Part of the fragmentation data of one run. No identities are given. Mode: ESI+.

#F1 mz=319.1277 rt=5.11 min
136.0753	81
138.0516	34
139.0390	31
160.0758	45
162.0516	42
166.0488	80
184.0586	71
185.0845	29
185.1175	28
188.0686	189
189.0742	31
200.1047	60
214.0854	204
227.1152	54
228.1001	130
241.0898	36
242.0724	31
255.1148	52
256.0963	498
257.0959	95
273.1197	61
274.1042	61
284.0880	170
299.1319	34
301.1156	52
302.1003	883
303.1063	232
319.1288	999

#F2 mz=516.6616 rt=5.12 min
86.0947	577
110.0731	197
129.1025	704
184.1114	164
185.1357	201
186.1225	250
212.0952	328
214.1156	999
226.1536	282
233.0900	205
284.2110	184
299.1383	340
299.2046	254
300.2018	279
327.2041	860
354.2420	172
372.2600	356
384.1606	168
428.2020	233
454.7726	192
463.8515	168
478.2654	213
480.2681	172
485.3458	279
485.7005	188
492.9872	172
498.4966	192
515.0451	184

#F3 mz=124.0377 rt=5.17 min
83.0595	21
113.9615	56
122.0537	18
124.0382	999

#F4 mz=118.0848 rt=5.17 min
77.0200	79
98.9743	251
99.0528	38
115.0533	141
118.0854	999

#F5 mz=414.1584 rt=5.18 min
104.9994	25
122.0253	999
123.0292	52
124.0216	32
182.0877	42
197.1048	30
225.1014	46
226.1077	110
227.1156	24
233.1172	177
239.1182	134
240.1239	73
253.1313	26
254.0971	35
254.1240	233
255.1099	28
261.1329	52
267.1245	30
275.1282	343
276.1336	37
281.1251	87
284.1342	348
287.1351	26
293.1384	839
294.1432	46
299.1374	251
300.1403	34
412.1835	42

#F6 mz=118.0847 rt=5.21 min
98.9694	112
115.5214	82
118.0849	999

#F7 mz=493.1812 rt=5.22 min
84.0781	60
86.0933	84
147.1146	65
156.0686	70
172.0718	53
213.1041	50
225.1039	66
227.1185	66
239.1195	48
269.1237	106
285.1179	94
286.1279	102
287.1398	82
299.1389	513
300.1375	60
317.1417	51
334.1429	65
335.1346	94
336.1482	92
395.1533	283
396.1600	98
413.1671	359
414.1689	91
431.1784	100
432.1805	87
473.1463	59
475.1712	104
493.1803	999

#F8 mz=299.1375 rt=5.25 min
86.0927	69
130.0846	66
136.0698	89
138.0440	64
172.0925	74
172.1262	72
173.0227	66
175.0028	66
197.0607	100
197.1107	64
199.1043	66
211.1188	166
226.1126	100
227.0735	72
227.1157	64
236.1252	179
239.1192	64
240.1217	77
255.1073	84
256.2619	82
256.9579	89
257.2577	61
266.0699	79
270.1343	66
271.1535	110
287.8008	95
297.1518	95
299.1389	999

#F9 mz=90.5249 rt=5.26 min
77.9962	183
79.0671	114
80.8896	55
87.0045	999
88.0009	98
88.0214	215

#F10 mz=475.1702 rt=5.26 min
103.9787	42
111.0612	41
115.9628	51
119.0345	42
130.1097	52
164.0392	45
167.0776	49
169.1210	55
179.1259	50
194.0831	45
197.1028	41
212.1366	45
240.1253	93
241.1331	54
253.0163	41
253.1426	225
256.1193	58
271.1492	118
291.1045	55
299.1385	999
300.1381	232
315.1081	44
335.0650	47
361.4330	60
402.7218	50
452.9973	46
469.0658	52
475.1715	469

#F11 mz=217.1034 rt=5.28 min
83.0440	91
127.0719	84
130.0768	102
132.9579	98
155.9708	66
171.1149	58
179.0007	73
195.0101	117
217.1029	999

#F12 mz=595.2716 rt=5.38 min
518.2242	85
536.2338	180
537.2338	48
554.2455	999
555.2484	237
556.2465	69
572.2572	164
573.2565	36

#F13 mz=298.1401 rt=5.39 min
109.1006	156
129.0680	212
133.0383	206
144.0816	140
163.9696	999
172.1237	145
181.9774	486
182.9596	140
183.0982	206
185.0080	179
191.0866	145
195.0960	167
199.9885	363
212.1239	162
213.1350	285
216.1739	195
217.9808	156
224.1220	251
225.0953	380
229.1008	167
239.1306	430
240.1254	179
255.1461	279
260.1068	234
278.1244	335
286.1235	145
287.1361	837
296.1409	614

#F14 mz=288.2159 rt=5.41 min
85.0936	114
113.0539	141
131.0870	84
145.0027	84
177.0216	80
227.1952	101
235.0746	114
240.9184	57
241.1332	127
256.1054	77
270.1587	124
288.2174	999

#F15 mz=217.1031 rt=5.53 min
112.8971	100
132.9700	100
137.1372	160
172.0251	105
189.1292	135
192.9910	150
194.9815	165
195.0485	210
195.0808	140
200.1334	140
217.1030	999

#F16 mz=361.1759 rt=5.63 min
125.0418	121
134.9918	125
149.1297	125
159.0760	121
163.0682	116
173.1330	163
175.0210	121
182.0996	209
203.9809	144
210.1137	121
211.0829	130
213.0945	149
215.0816	130
227.0866	125
228.0841	139
254.0898	121
255.1105	999
258.1066	153
267.0815	135
288.1230	125
297.1263	474
301.1429	121
311.9713	116
315.1292	335
316.1342	307
319.0683	149
344.2387	116
361.1711	492

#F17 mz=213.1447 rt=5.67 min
131.9311	123
132.9572	133
133.0835	73
134.0907	37
142.9483	57
143.9995	47
155.9718	70
158.9353	68
162.0096	86
172.9537	65
172.9768	37
173.0577	73
184.9846	44
191.0603	172
191.9666	50
195.1228	78
213.1427	999

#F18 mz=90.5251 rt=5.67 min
77.9990	262
79.0148	208
79.0858	43
82.9652	129
83.0128	74
87.0025	999
88.0022	251

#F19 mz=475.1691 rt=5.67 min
211.1233	10
212.0945	15
213.0982	14
225.1008	96
226.1052	10
227.1200	20
239.1150	28
240.1235	57
241.1331	53
255.1057	10
255.1453	27
257.1339	9
258.1405	11
271.1435	31
285.1196	38
286.1277	14
299.1373	431
300.0337	10
300.1111	19
300.1448	299
301.1468	51
302.1529	13
415.1517	19
417.2997	9
457.1573	12
473.1573	16
475.1704	999

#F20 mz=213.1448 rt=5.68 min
87.0002	120
89.0594	102
119.0814	137
131.9259	102
132.9591	222
171.9644	128
172.9602	111
173.9569	124
188.0468	77
188.0665	145
190.0746	64
191.9715	55
213.1448	999

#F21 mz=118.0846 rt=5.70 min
99.0495	46
118.0845	999

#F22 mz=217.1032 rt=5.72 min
110.9104	87
131.9473	94
140.0000	161
140.9910	94
151.8659	66
151.9561	80
173.9824	42
176.9459	66
192.9723	140
194.0772	77
199.1381	84
217.1020	999

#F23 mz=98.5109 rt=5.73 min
77.9979	569
87.0043	999
96.0047	305

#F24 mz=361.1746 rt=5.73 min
123.1256	95
142.1821	123
154.0627	95
191.1165	110
199.0851	123
212.0902	138
213.1027	100
227.1207	353
240.0866	100
241.1001	105
241.1314	102
242.1092	153
243.1115	156
253.1395	153
255.1132	971
269.1294	130
284.1115	115
287.1514	128
297.1239	646
298.1253	238
299.1346	100
315.1336	383
316.1326	253
337.1050	95
343.1317	110
343.1654	194
359.1148	112
361.1752	999

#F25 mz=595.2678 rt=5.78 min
126.0200	93
199.1122	108
204.0684	88
208.0606	96
213.1569	105
248.0258	123
312.0567	88
313.0441	99
462.2678	207
500.2099	231
502.2118	126
518.2223	172
530.1984	96
536.2350	234
538.2614	105
539.2802	134
552.2161	202
553.7255	96
554.2408	815
555.2463	538
556.2646	178
570.2392	254
570.3076	140
572.2541	999
573.2593	175
574.2476	91
576.2621	143
593.2935	137

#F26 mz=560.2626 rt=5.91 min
126.0225	26
203.0947	24
208.1171	24
269.0069	23
299.1382	37
345.1279	23
387.2220	25
498.4823	23
504.2094	63
504.7216	22
505.2091	42
506.2358	35
522.2288	39
522.3378	27
524.2408	79
525.2358	30
534.1902	29
536.2227	31
539.3489	25
540.2376	34
542.2390	35
552.2148	36
553.1511	22
554.1719	25
554.2462	119
557.2498	108
558.2375	291
560.2643	999

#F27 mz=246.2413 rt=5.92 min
88.0737	63
107.0693	63
107.0825	76
144.0874	89
151.9531	55
157.9781	58
158.0081	89
175.1095	50
181.9751	45
186.0176	52
191.1006	66
200.0763	92
228.2300	134
246.2427	999

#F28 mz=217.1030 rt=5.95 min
97.0988	106
98.9756	80
113.0314	103
125.1071	53
132.9593	61
133.9309	95
146.9916	99
167.0224	61
170.0994	61
174.9538	118
177.0077	76
194.9814	125
217.1036	999

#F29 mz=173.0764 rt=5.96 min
84.9605	78
90.9464	87
112.9909	81
122.0188	81
129.0716	112
130.0618	100
131.9551	69
149.9346	42
150.0085	118
155.0969	60
161.0948	97
173.0776	999

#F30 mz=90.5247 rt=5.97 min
77.9996	480
79.0171	73
87.0029	999
88.0026	86
88.0189	105

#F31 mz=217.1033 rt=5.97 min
88.9511	105
118.9167	34
123.0525	82
140.0034	62
144.0291	51
146.9974	85
147.9868	71
155.0099	57
158.9523	82
159.1114	37
173.9814	57
174.9534	60
176.9074	37
204.0586	74
217.1010	999

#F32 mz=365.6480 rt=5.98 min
162.0581	26
184.0974	24
194.1183	70
203.1465	26
209.1050	37
215.1070	134
222.1176	42
224.0842	24
231.1167	27
234.1127	106
236.1147	48
245.1181	108
246.1212	26
254.1156	28
264.1237	50
266.1223	118
273.1277	35
275.1266	255
287.1264	121
303.1196	45
305.0755	55
305.1370	999
305.8852	27
306.1431	124
319.1389	28
321.1302	29
324.1587	24
325.1996	27

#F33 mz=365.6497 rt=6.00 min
120.0834	54
181.0385	34
194.1167	70
209.1027	52
215.1023	104
216.1110	42
220.0964	43
224.1281	30
225.8018	46
234.0936	30
245.1186	170
246.1242	31
264.1231	72
266.1201	92
270.0321	30
272.0962	40
275.1283	390
276.1263	55
287.1266	74
287.9079	35
290.2444	33
305.1379	999
306.1397	50
332.4067	41
333.1254	40
353.0595	31
357.1393	33
358.1322	29

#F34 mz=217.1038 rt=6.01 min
80.9441	90
104.0308	73
133.9258	68
139.9800	73
139.9984	110
142.9493	70
157.9680	45
174.9647	51
176.0207	76
184.0110	93
193.1644	45
193.9185	48
200.0901	62
210.9733	107
215.0580	56
217.1031	999

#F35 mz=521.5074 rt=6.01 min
84.0404	76
148.0029	999
163.1427	71
197.9914	73
205.1531	78
208.0641	73
213.0945	73
216.0987	130
236.0902	91
261.1470	73
297.9420	122
302.1317	73
321.9356	73
358.1422	73
406.9358	76
458.1025	73
462.2608	86
464.2687	110
465.2745	130
466.2719	73
486.2594	86
498.4977	154
500.2303	98
501.2943	88
502.2518	108
504.2794	113
507.5035	169
518.3232	73

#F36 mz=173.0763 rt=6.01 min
114.9472	47
130.9599	80
131.0098	80
131.9291	68
133.9405	68
149.9585	62
167.9509	41
173.0768	999

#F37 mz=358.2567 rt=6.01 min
81.0696	86
131.0858	61
137.1330	86
149.1330	55
157.0151	52
161.0005	77
175.1071	65
175.1442	101
189.0423	68
191.0850	89
198.9342	114
204.9527	71
212.1120	55
243.0736	98
249.9807	80
268.1633	101
283.1906	95
297.0443	141
300.9652	74
311.0032	58
311.9824	71
312.1115	71
312.9640	80
312.9988	55
329.1031	83
346.1192	98
356.2444	68
358.2553	999

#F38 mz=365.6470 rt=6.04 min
105.0685	67
144.0638	50
167.0658	48
173.1011	48
194.0806	44
194.1203	48
202.0905	62
215.1084	66
222.1140	114
226.1054	44
227.1150	96
234.1162	59
235.1216	94
245.1163	137
257.1216	96
264.1211	96
275.1253	222
280.0536	57
283.1387	53
288.0616	57
293.0027	55
305.1368	999
306.0273	48
310.1252	44
320.8219	85
345.1337	44
349.2904	53
353.1220	50

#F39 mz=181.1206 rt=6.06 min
98.9732	519
116.9456	130
123.0792	110
125.0584	140
132.0873	115
134.9962	90
140.0007	85
145.1034	160
149.0209	165
163.1120	230
181.1232	999

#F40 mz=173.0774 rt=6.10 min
119.0855	101
125.9623	64
128.0416	54
131.9317	81
132.0038	111
132.9239	57
132.9516	67
149.0106	104
149.9620	74
150.0190	61
154.0187	87
154.9624	94
155.1032	128
155.9728	135
156.1065	108
167.9721	84
168.9709	114
169.9187	64
173.0748	999

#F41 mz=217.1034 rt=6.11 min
80.9375	74
95.0124	97
133.9259	107
134.9292	97
135.8219	111
135.9242	77
140.0031	161
148.0342	121
151.9433	70
158.0132	144
158.9897	70
159.1093	60
173.9830	70
174.9566	87
176.0192	117
185.1320	64
191.9947	90
192.9982	238
201.9369	77
204.0646	40
217.1023	999

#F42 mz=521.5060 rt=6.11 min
122.0642	147
127.1058	152
147.1114	181
148.0041	230
152.9618	166
170.1017	142
174.1334	181
181.0926	181
197.1367	142
210.9763	147
243.1753	176
287.1521	191
319.2471	186
353.2228	196
369.1840	220
395.8893	196
452.9962	162
481.0509	186
485.0761	147
487.2675	181
498.4914	999
498.9906	353
501.3103	147
502.2599	186
504.2646	206
507.4922	313
518.3000	152
519.2256	269

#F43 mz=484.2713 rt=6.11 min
88.0137	160
88.0369	765
116.0130	142
147.1155	151
152.0296	147
173.1330	147
175.0324	124
179.1428	128
197.1069	147
201.1123	124
219.0935	128
225.0983	119
238.8348	128
255.2146	147
269.2259	220
293.9052	170
325.0880	174
327.1158	133
333.0459	170
354.9371	128
389.9096	137
399.1298	174
420.2792	990
421.2832	293
435.2091	202
464.3039	128
482.2866	142
484.2732	999

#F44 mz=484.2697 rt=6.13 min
84.0785	39
88.0370	405
116.0157	54
157.1049	42
173.1338	78
182.0979	39
199.1498	49
209.0653	42
215.1360	39
215.1823	51
250.0387	45
269.2238	244
287.2380	43
298.9942	43
321.1192	40
342.0896	88
343.0951	72
361.0777	50
366.1824	62
400.1323	55
402.2874	53
403.2534	39
420.2744	763
421.2853	111
472.1461	53
481.9084	47
482.1972	66
484.2739	999

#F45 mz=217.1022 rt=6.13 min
90.9758	33
116.1051	89
135.9264	61
143.0083	81
162.0170	73
185.0823	92
187.9986	100
194.9641	95
217.1022	999

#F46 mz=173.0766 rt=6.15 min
90.8985	143
113.0988	33
126.9736	149
131.9309	131
132.0015	104
132.9638	95
139.0181	74
142.9991	68
149.9914	56
153.9577	77
155.1005	68
155.9605	119
157.1012	62
158.0529	80
173.0770	999

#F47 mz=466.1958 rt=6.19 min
113.0195	166
130.0449	93
183.0590	73
198.1233	91
239.1213	73
265.1776	73
269.0910	71
270.1079	104
271.1016	97
272.1159	75
285.1281	126
289.2380	71
293.1402	126
297.1389	148
300.1447	91
334.1455	84
356.2096	71
361.1561	73
381.1581	140
391.1479	73
406.1733	140
407.1833	97
441.1971	100
454.5210	102
463.2786	89
464.2756	80
464.3058	91
466.1999	999

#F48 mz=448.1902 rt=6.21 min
227.0430	20
239.1174	37
240.1224	34
241.1327	119
254.1388	71
257.0427	21
265.9102	24
270.1360	20
299.1364	25
327.1680	999
328.1705	169
384.9042	21
393.0503	21
427.2138	22
446.2193	22

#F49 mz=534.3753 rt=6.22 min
99.9859	61
114.0521	381
159.1149	51
208.0002	41
217.1174	45
290.0974	55
299.1381	98
357.2526	99
361.2628	41
369.1986	54
399.3187	48
411.2530	42
425.1584	40
443.2549	44
457.1405	52
461.2697	41
470.2395	41
478.4631	51
479.2183	58
482.1370	59
490.0113	47
495.3065	48
512.0135	44
518.2152	58
525.6583	40
532.2378	76
532.3071	58
534.3771	999

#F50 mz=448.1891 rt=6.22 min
127.0077	30
129.0543	31
145.0993	30
165.9037	30
183.0915	31
208.1191	33
212.1345	46
236.1499	36
239.1184	58
240.1221	34
241.1334	135
253.1916	31
275.1568	40
283.1554	35
299.1305	68
302.1024	33
303.1330	30
323.1059	47
327.1708	999
328.1713	54
329.1696	83
362.1171	39
390.0872	31
391.1932	33
399.1661	39
412.2859	46
438.4297	51
445.3101	110

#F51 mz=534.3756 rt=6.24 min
95.0084	80
114.0536	999
133.0517	63
143.1028	85
159.1052	87
167.9227	75
171.1178	73
172.0912	75
193.1300	78
204.0765	85
217.0454	80
243.1735	75
299.1348	122
309.2150	100
316.2542	100
378.1315	75
433.0044	73
460.3813	66
474.6593	100
490.0171	73
490.2329	97
493.2491	92
512.7986	87
517.2936	66
520.4717	78
531.2874	70
532.2075	195
534.3767	771

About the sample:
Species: Mus musculus
Mass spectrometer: Bruker impact HD (Q-TOF)
Preparation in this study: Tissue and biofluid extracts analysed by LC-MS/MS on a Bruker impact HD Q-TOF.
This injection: time: embryonic day 17.5
Title: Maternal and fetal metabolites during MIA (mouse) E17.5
